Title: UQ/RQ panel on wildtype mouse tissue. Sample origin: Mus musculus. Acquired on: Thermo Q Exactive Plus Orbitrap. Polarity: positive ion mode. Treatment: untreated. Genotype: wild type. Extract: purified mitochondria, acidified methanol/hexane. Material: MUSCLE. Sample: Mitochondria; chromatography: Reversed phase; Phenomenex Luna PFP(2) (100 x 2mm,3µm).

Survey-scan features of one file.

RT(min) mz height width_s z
6.45 630.620 4.1e4 115 -
6.45 883.661 3.1e4 16 1
6.45 753.513 2.4e4 112 -
6.45 943.718 2.2e4 5 -
6.45 609.604 1.8e4 18 -
6.45 933.692 1.8e4 17 -
6.45 757.468 1.5e4 27 -
6.45 733.545 1.5e4 5 -
6.45 819.590 1.3e4 5 1
6.45 706.509 1.3e4 17 -
6.45 787.606 1.2e4 5 -
6.46 815.653 3.8e4 7 1
6.46 910.669 2.8e4 16 -
6.46 642.497 2.6e4 9 -
6.46 605.417 1.9e4 18 -
6.46 881.627 1.7e4 4 -
6.46 939.733 1.7e4 12 -
6.46 892.683 1.4e4 6 -
6.46 975.750 1.2e4 3 -
6.47 794.733 4.0e4 7 1
6.47 799.682 3.4e4 5 1
6.47 816.648 2.1e4 10 -
6.47 850.796 1.7e4 7 -
6.47 797.733 1.3e4 12 -
6.49 654.608 4.2e4 39 -
6.49 636.596 4.1e4 27 1
6.49 777.581 1.5e4 46 -
6.49 625.602 1.3e4 37 -
6.50 717.558 1.3e4 6 -
6.51 686.436 3.4e4 3 -
6.51 686.627 3.2e4 6 1
6.51 953.836 1.7e4 6 -
6.51 749.551 1.5e4 17 -
6.51 653.630 1.4e4 18 -
6.52 665.628 2.1e4 38 -
6.52 677.490 1.8e4 8 -
6.52 832.801 1.3e4 21 -
6.52 835.586 1.2e4 5 -
6.53 682.638 4.1e4 45 -
6.53 955.772 3.2e4 10 1
6.53 760.581 2.5e4 79 -
6.53 731.492 2.3e4 26 -
6.53 811.556 1.2e4 7 -
6.53 693.463 1.2e4 6 -
6.54 669.419 2.3e4 6 -
6.54 733.556 1.3e4 5 -
6.54 689.520 1.2e4 5 -
6.55 694.634 3.8e4 44 1
6.55 642.601 1.7e4 16 -
6.55 812.516 1.4e4 7 -
6.55 954.845 1.4e4 6 -
6.55 662.609 1.3e4 25 -
6.55 789.612 1.2e4 15 -
6.55 962.716 1.2e4 10 -
6.55 914.790 1.2e4 3 -
6.56 664.620 4.5e4 45 -
6.56 971.739 3.2e4 14 1
6.56 624.599 2.8e4 45 -
6.56 935.702 2.6e4 21 -
6.56 682.491 2.3e4 23 -
6.56 927.830 2.0e4 12 -
6.56 659.517 1.7e4 6 -
6.56 863.616 1.5e4 22 -
6.56 943.727 1.5e4 4 -
6.56 707.489 1.2e4 20 -
6.57 952.847 2.6e4 7 -
6.57 655.611 2.1e4 36 -
6.57 683.640 2.1e4 41 -
6.57 704.517 1.7e4 23 -
6.57 918.704 1.7e4 6 -
6.57 814.643 1.3e4 10 -
6.58 878.715 2.3e4 6 -
6.58 931.765 2.1e4 7 -
6.58 835.571 1.8e4 6 -
6.58 673.535 1.8e4 6 -
6.58 819.592 1.3e4 9 -
6.59 905.764 1.8e4 7 -
6.61 707.477 1.4e4 7 -
6.62 792.586 2.0e4 12 -
6.63 748.552 2.2e4 61 -
6.64 880.629 4.5e4 20 -
6.64 868.694 3.1e4 4 -
6.64 883.677 2.9e4 7 -
6.64 923.754 2.5e4 3 -
6.64 871.720 1.9e4 6 -
6.64 605.412 1.9e4 15 -
6.64 914.820 1.7e4 7 -
6.64 936.707 1.7e4 14 -
6.64 949.696 1.6e4 6 -
6.64 763.554 1.5e4 14 -
6.65 933.705 2.0e4 12 1
6.65 693.472 1.4e4 4 -
6.65 818.463 1.3e4 4 -
6.65 961.714 1.3e4 10 -
6.65 937.728 1.2e4 7 -
6.66 892.723 3.4e4 7 -
6.66 912.823 2.2e4 6 -
6.66 913.814 1.4e4 3 -
6.66 820.753 1.2e4 10 -
6.67 796.546 1.4e4 5 -
